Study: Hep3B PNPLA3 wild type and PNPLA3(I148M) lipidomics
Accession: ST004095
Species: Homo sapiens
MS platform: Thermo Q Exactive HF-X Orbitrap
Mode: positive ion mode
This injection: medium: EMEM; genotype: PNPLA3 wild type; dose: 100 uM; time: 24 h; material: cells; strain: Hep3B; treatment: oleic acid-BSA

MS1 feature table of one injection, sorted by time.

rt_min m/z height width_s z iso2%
20.45 702.651 2.0e6 22 - -
20.45 526.431 1.6e6 5 - -
20.45 222.447 1.3e6 4 - -
20.47 1739.512 5.4e6 4 - -
20.47 665.597 3.8e6 24 1 -
20.47 855.429 3.3e6 5 - -
20.47 870.239 2.8e6 5 - -
20.47 1821.582 2.5e6 5 1 -
20.47 967.882 2.4e6 10 - -
20.47 666.658 2.1e6 14 - -
20.48 918.810 7.1e6 6 1 -
20.48 863.886 5.0e6 5 - -
20.48 883.714 4.5e6 6 1 -
20.48 1712.491 3.5e6 6 1 75
20.48 687.630 2.2e6 19 - -
20.48 215.692 1.7e6 5 - -
20.48 215.949 1.6e6 5 - -
20.48 215.943 1.5e6 5 - -
20.49 1687.482 3.3e6 5 - -
20.49 1795.568 2.5e6 6 - -
20.49 1803.545 1.5e6 6 - -
20.51 653.550 4.3e6 11 - -
20.51 892.796 4.2e6 4 1 -
20.51 1777.528 2.0e6 8 - -
20.53 723.600 3.0e6 18 - -
20.53 857.700 2.4e6 5 - -
20.54 931.773 5.1e6 5 1 -
20.54 815.708 3.2e6 3 - -
20.54 600.467 1.5e6 6 - -
20.54 419.315 1.5e6 8 - -
20.54 614.483 1.5e6 18 - -
20.54 438.378 1.2e6 7 - -
20.56 1823.598 5.1e6 10 1 71
20.56 1861.616 3.6e6 8 1 -
20.56 1849.617 2.9e6 9 1 -
20.56 985.882 2.5e6 22 - -
20.56 729.655 1.8e6 17 - -
20.56 244.958 1.2e6 3 - -
20.56 468.389 8.7e5 6 - -
20.57 1034.872 7.4e6 5 1 30
20.57 999.777 6.7e6 5 1 30
20.57 961.820 5.5e6 5 1 33
20.57 683.608 5.2e6 22 - -
20.57 657.592 3.5e6 22 1 -
20.57 1020.891 3.3e6 5 - -
20.57 1019.876 2.4e6 5 - -
20.57 244.707 1.9e6 5 - -
20.57 244.714 1.8e6 5 - -
20.57 1876.636 1.8e6 5 - -
20.57 526.430 1.6e6 7 - -
20.57 979.428 1.5e6 5 - -
20.57 244.965 1.2e6 3 - -
20.58 745.656 5.0e6 19 - -
20.58 668.615 2.1e6 17 - -
20.60 1008.857 7.1e6 5 1 -
20.60 973.762 5.8e6 5 1 -
20.60 935.805 5.4e6 5 1 -
20.60 654.553 2.4e6 10 - -
20.60 993.861 2.4e6 4 - -
20.60 238.203 2.1e6 5 - -
20.60 238.210 1.5e6 5 - -
20.60 238.454 1.2e6 4 - -
20.63 824.768 7.0e6 4 - -
20.63 1863.626 5.3e6 5 1 78
20.63 931.772 5.0e6 4 - -
20.65 923.744 7.4e6 4 - -
20.66 944.860 4.9e6 4 - -
20.66 1815.617 2.9e6 4 - -
20.67 903.332 5.8e6 4 - -
20.67 225.706 4.3e6 8 - -
20.67 225.951 3.1e6 6 - -
20.67 886.791 2.8e6 4 - -
20.67 225.827 2.0e6 4 - -
20.69 225.699 4.7e6 7 - -
20.69 225.957 2.9e6 5 - -
20.70 1785.584 4.2e6 4 1 -
20.70 902.326 4.2e6 5 - -
20.70 302.793 2.6e6 11 - -
20.72 885.460 6.4e6 5 - -
20.72 885.791 4.5e6 5 - -
20.72 219.202 3.5e6 6 - -
20.72 631.564 2.9e6 8 - -
20.72 219.447 2.7e6 7 - -
20.73 214.411 7.7e6 10 - -
20.73 870.246 5.8e6 6 - -
20.73 859.771 4.9e6 4 - -
20.73 219.196 4.1e6 7 - -
20.75 882.760 6.0e6 12 - -
20.76 843.570 5.9e6 5 1 -
20.76 858.092 5.6e6 5 - -
20.76 212.698 3.3e6 5 - -
20.76 212.692 2.7e6 6 - -
20.78 859.106 3.2e6 5 - -
20.78 212.943 1.8e6 4 - -
20.79 1715.514 4.7e6 5 1 -
20.79 1689.496 4.4e6 4 - -
20.79 1688.490 2.1e6 4 - -
20.79 212.948 1.5e6 4 - -
20.81 549.488 7.7e6 6 1 -
20.81 978.847 6.6e6 6 1 -
20.81 575.502 6.1e6 8 - -
20.81 523.471 4.3e6 5 - -
20.81 274.274 2.9e6 18 - -
20.82 1813.615 6.5e6 5 1 -
20.82 629.550 5.8e6 6 1 -
20.82 1672.542 2.9e6 4 - -
20.82 871.716 2.3e6 4 - -
20.82 845.700 2.2e6 4 - -
20.82 225.700 1.6e6 4 - -
20.82 1030.880 1.5e6 5 - -
20.82 658.509 1.4e6 12 - -
20.84 1723.569 7.1e6 5 1 68
20.84 914.817 6.8e6 4 1 -
20.84 1775.601 6.7e6 10 1 85
20.84 1697.555 6.1e6 5 1 82
20.84 601.519 6.1e6 5 1 -
20.84 958.843 4.9e6 4 - -
20.84 923.744 3.1e6 5 - -
20.84 883.762 2.1e6 4 - -
20.85 1749.584 7.6e6 5 1 81
20.85 897.728 2.2e6 8 - -
20.85 684.611 2.2e6 22 - -
20.85 576.507 2.0e6 8 - -
20.85 935.795 1.5e6 5 - -
20.87 932.830 4.3e6 5 1 -
20.87 1839.632 2.9e6 7 1 -
20.88 681.582 4.2e6 4 - -
20.88 1865.648 2.3e6 5 1 -
20.88 655.566 2.1e6 8 1 -
20.88 963.906 2.0e6 6 1 -
20.88 700.606 1.9e6 14 - -
20.88 949.760 1.9e6 7 - -
20.88 627.534 1.8e6 9 - -
20.88 911.806 1.6e6 6 - -
20.88 937.161 1.5e6 6 - -
20.88 614.483 1.5e6 16 - -
20.90 1036.891 3.7e6 4 - -
20.90 1879.665 3.5e6 9 1 -
20.90 1918.685 2.4e6 4 - -
20.90 1891.662 2.1e6 4 1 -
20.90 963.837 1.7e6 4 - -
20.90 245.212 6.8e5 4 - -
20.91 1815.625 6.9e6 9 1 71
20.91 862.785 6.1e6 5 1 -
20.91 933.787 5.6e6 10 1 -
20.91 959.802 5.5e6 6 1 32
20.91 690.618 5.3e6 4 - -
20.91 972.857 4.7e6 5 1 -
20.91 1853.647 4.6e6 10 1 104
20.91 937.761 2.8e6 4 1 -
20.91 1589.414 1.1e6 5 - -
20.93 1801.617 6.3e6 10 1 75
20.93 1827.632 6.0e6 11 1 101
20.93 701.582 1.1e6 10 - -
20.93 703.654 1.1e6 15 - -
20.93 282.279 1.0e6 12 - -
20.93 229.204 9.8e5 4 - -
20.94 874.789 1.3e6 8 1 -
20.96 911.745 6.4e6 5 1 32
20.96 891.717 4.9e6 5 - -
20.96 1769.557 4.0e6 4 1 -
20.96 563.503 3.7e6 10 - -
20.96 891.737 3.6e6 4 - -
20.96 915.821 3.4e6 4 - -
20.96 222.700 2.0e6 5 - -
20.96 658.595 1.7e6 17 - -
20.96 222.706 1.4e6 10 - -
20.96 746.562 1.3e6 13 - -
20.96 628.500 9.2e5 7 - -
20.96 713.654 9.1e5 11 - -
20.96 217.104 7.6e5 9 - -
20.97 1743.542 4.0e6 5 1 -
20.97 898.636 3.5e6 7 - -
20.97 883.098 3.3e6 7 - -
20.97 899.655 2.7e6 8 - -
20.97 589.519 2.4e6 8 - -
20.97 526.431 1.6e6 17 - -
20.97 512.300 8.6e5 9 - -
20.98 718.645 3.0e6 18 - -
20.98 865.903 2.7e6 4 - -
20.98 1563.400 2.4e6 7 1 78
20.98 1718.533 2.0e6 4 - -
20.98 216.196 1.3e6 5 - -
20.98 216.202 1.2e6 5 - -
20.98 338.341 1.1e6 13 - -
20.98 760.671 9.1e5 8 - -
21.00 885.730 5.7e6 5 1 20
21.00 716.633 4.0e6 6 1 -
21.00 857.418 3.7e6 4 - -
21.00 699.602 2.8e6 18 - -
21.00 873.297 2.3e6 4 - -
21.00 858.407 2.1e6 4 - -
21.00 564.506 1.5e6 8 - -
21.00 747.661 1.2e6 5 - -
21.00 644.494 8.7e5 6 - -
21.01 1685.552 5.2e6 4 1 100
21.01 967.881 2.2e6 11 - -
21.01 1062.904 2.0e6 4 1 -
21.01 1027.807 2.0e6 5 1 -
21.01 313.321 1.8e6 15 - -
21.01 600.467 1.2e6 13 - -
21.01 384.325 1.2e6 8 - -
21.01 313.143 9.7e5 4 - -
21.03 952.832 6.2e6 4 1 -
21.03 1011.833 5.3e6 6 1 24
21.03 894.811 4.3e6 4 1 -
21.03 579.533 3.4e6 9 1 -
21.03 663.453 2.4e6 18 - -
21.03 759.672 2.2e6 10 - -
21.03 707.602 1.4e6 11 - -
21.03 537.487 1.4e6 6 - -
21.03 512.415 1.2e6 6 - -
21.03 438.378 1.1e6 4 - -
21.03 556.442 1.1e6 9 - -
21.03 1726.584 9.4e5 6 - -
21.03 989.905 9.1e5 4 - -
21.04 745.656 6.1e6 17 1 -
21.04 933.787 4.3e6 5 1 -
21.04 859.715 3.0e6 4 1 -
21.04 683.656 2.0e6 19 - -
21.04 630.617 2.0e6 4 - -
21.04 419.315 1.5e6 15 - -
21.04 719.648 1.3e6 14 - -
21.04 540.446 1.2e6 6 - -
21.04 1027.909 1.1e6 10 - -
21.04 680.479 9.7e5 15 - -
21.04 672.525 8.3e5 5 - -
21.06 1036.889 4.2e6 4 - -
21.06 1001.793 4.1e6 4 - -
21.06 723.601 3.9e6 19 1 -
21.06 725.687 1.4e6 16 - -
21.06 1051.913 1.3e6 5 - -
21.06 964.838 1.1e6 4 - -
21.07 995.880 2.3e6 4 - -
21.09 1893.678 3.5e6 3 1 -
21.09 666.658 2.2e6 19 - -
21.09 666.601 2.1e6 26 - -
21.10 972.892 5.9e6 4 1 -
21.10 971.879 4.7e6 5 - -
21.10 1867.659 3.1e6 4 1 107
21.12 204.959 7.6e6 4 - -
21.12 205.070 5.6e6 4 - -
21.12 204.847 5.3e6 4 - -
21.12 232.714 3.7e6 6 - -
21.12 232.707 3.5e6 6 - -
21.12 232.958 2.6e6 4 - -
21.12 232.965 2.0e6 4 - -
21.12 232.836 1.7e6 4 - -
21.13 922.595 7.8e6 6 - -
21.13 939.211 7.4e6 6 1 -
21.13 923.586 5.0e6 6 - -
21.13 204.965 4.1e6 4 - -
21.13 914.826 2.9e6 5 - -
21.13 205.076 2.7e6 4 - -
21.15 202.068 6.1e6 5 - -
21.15 201.957 5.2e6 5 - -
21.15 1823.609 4.4e6 4 1 -
21.15 202.180 4.3e6 4 - -
21.15 202.074 3.5e6 5 - -
21.15 201.962 3.2e6 4 - -
21.15 631.595 2.3e6 5 - -
21.16 896.920 7.2e6 6 1 -
21.16 912.848 7.2e6 5 - -
21.16 214.413 6.2e6 10 - -
21.16 913.864 4.6e6 5 - -
21.18 1797.589 5.6e6 4 - -
21.18 946.872 4.9e6 5 - -
21.18 226.203 4.3e6 6 - -
21.18 904.339 4.1e6 4 - -
21.18 226.210 4.0e6 5 - -
21.18 226.454 3.0e6 6 - -
21.18 302.791 2.7e6 6 - -
21.18 226.461 2.5e6 4 - -
21.19 925.762 3.7e6 4 - -
21.21 1771.577 4.0e6 5 1 -
21.21 274.274 2.2e6 33 - -
21.22 871.244 6.1e6 4 - -
21.22 886.488 6.0e6 4 - -
21.22 887.503 3.8e6 5 - -
21.22 872.234 3.8e6 4 - -
21.22 219.706 3.0e6 4 - -
21.22 219.951 2.5e6 5 - -
21.24 1745.556 6.8e6 4 1 -
21.24 1744.560 3.3e6 4 - -
21.24 219.700 3.2e6 5 - -
21.24 219.957 1.8e6 5 - -
21.25 1718.540 4.2e6 4 1 -
21.25 899.745 4.1e6 6 1 -
21.27 1753.614 2.7e6 3 1 -
21.27 1528.406 2.3e6 8 - -
21.27 614.483 1.8e6 227 - -
21.27 213.452 1.2e6 4 - -
21.28 873.730 6.8e6 4 1 23
21.28 1501.385 4.5e6 5 1 82
21.28 214.410 2.7e6 6 - -
21.28 860.127 2.6e6 5 - -
21.28 845.567 2.4e6 4 - -
21.28 942.847 1.4e6 4 - -
21.28 540.447 1.2e6 140 - -
21.30 902.817 5.9e6 8 1 -
21.30 876.801 5.8e6 8 1 -
21.30 1315.201 5.0e6 4 1 52
21.30 994.878 2.3e6 4 1 -
21.30 658.509 1.7e6 28 - -
21.30 874.782 1.1e6 3 - -
21.30 1912.757 7.8e5 4 - -
21.31 1807.691 5.1e6 4 - -
21.31 1860.728 2.9e6 3 - -
21.31 936.806 2.5e6 5 - -
21.31 1237.154 2.5e6 4 1 -
21.31 671.573 2.4e6 3 - -
21.31 1013.849 2.4e6 5 1 -
21.31 287.273 1.3e6 4 - -
21.31 1268.129 1.1e6 4 - -
21.31 911.794 1.1e6 5 - -
21.31 259.242 1.0e6 5 - -
21.31 352.245 7.6e5 15 - -
21.31 672.525 7.1e5 14 - -
21.32 1809.701 4.3e6 4 - -
21.32 1289.187 4.1e6 7 1 64
21.32 968.867 3.1e6 8 1 -
21.32 614.586 2.3e6 4 - -
21.32 697.589 2.2e6 3 1 -
21.32 664.457 1.6e6 18 - -
21.32 243.211 1.5e6 4 - -
21.32 257.226 1.4e6 4 - -
21.32 680.480 1.3e6 14 - -
21.32 584.472 9.5e5 12 - -
21.32 391.284 9.3e5 15 - -
21.32 420.318 7.5e5 8 - -
21.32 739.703 7.0e5 11 - -
21.34 949.818 6.2e6 5 1 24
21.34 971.881 5.4e6 12 - -
21.34 916.832 3.4e6 6 1 -
21.34 699.602 3.0e6 33 - -
21.34 383.367 2.4e6 5 - -
21.34 645.581 2.2e6 5 1 -
21.34 961.817 2.1e6 9 1 -
21.34 1341.218 1.9e6 5 1 -
21.34 965.794 1.4e6 5 1 -
21.34 723.510 1.2e6 11 - -
21.34 367.335 1.1e6 4 - -
21.34 1806.650 7.7e5 5 - -
21.34 743.640 6.0e5 10 - -
21.34 825.773 5.3e5 12 - -
21.36 987.833 2.5e6 7 1 -
21.36 1000.891 2.2e6 5 1 -
21.36 383.330 1.2e6 7 - -
21.36 954.847 1.0e6 6 1 -
21.36 1038.911 7.9e5 11 - -
21.36 1003.809 6.7e5 5 - -
21.36 468.389 6.5e5 13 - -
21.36 400.320 5.3e5 9 - -
21.37 890.816 5.2e6 5 1 -
21.37 1846.681 1.1e6 7 1 -
21.37 229.714 5.5e5 4 - -
21.37 384.347 5.3e5 8 - -
21.39 1006.879 7.7e6 8 1 -
21.39 974.873 5.4e6 6 1 28
21.39 862.822 5.1e6 4 1 -
21.39 939.777 4.4e6 5 1 34
21.39 724.605 2.9e6 16 - -
21.39 1819.662 2.0e6 4 1 96
21.39 1619.464 1.3e6 4 1 -
21.39 617.550 1.3e6 7 1 -
21.39 760.583 1.2e6 15 1 -
21.39 927.042 1.1e6 5 - -
21.39 589.555 1.1e6 4 - -
21.39 1367.235 1.0e6 6 1 62
21.39 234.097 1.0e6 11 - -
21.39 537.535 9.4e5 15 - -
21.39 1393.249 8.8e5 4 1 -
21.39 739.575 7.7e5 12 - -
21.39 911.749 7.6e5 4 - -
21.39 732.549 7.0e5 13 - -
21.39 1567.431 7.0e5 6 1 -
21.39 226.951 6.6e5 12 - -
21.39 928.059 6.4e5 5 - -
21.39 977.793 6.3e5 7 - -
21.39 1051.913 6.2e5 9 - -
21.39 229.708 6.0e5 5 - -
21.39 1884.700 5.7e5 7 - -
21.39 571.461 5.6e5 12 - -
21.39 674.618 5.3e5 10 - -
21.39 1356.235 5.3e5 7 - -
21.40 942.847 1.3e6 5 - -
21.40 1594.450 1.1e6 5 - -
21.40 313.143 8.7e5 12 - -
21.40 399.250 5.7e5 12 - -
21.41 619.565 5.8e6 6 1 15
21.41 1793.646 2.3e6 4 1 87
21.41 864.797 1.4e6 7 1 -
21.41 546.284 7.3e5 10 - -
21.43 970.879 7.7e6 12 - -
21.43 948.857 6.2e6 5 1 17
21.43 913.761 4.1e6 5 1 31
21.43 591.534 3.0e6 8 1 -
21.43 1060.927 2.3e6 10 1 45
21.43 1767.632 2.2e6 4 1 69
21.43 885.084 1.5e6 4 - -
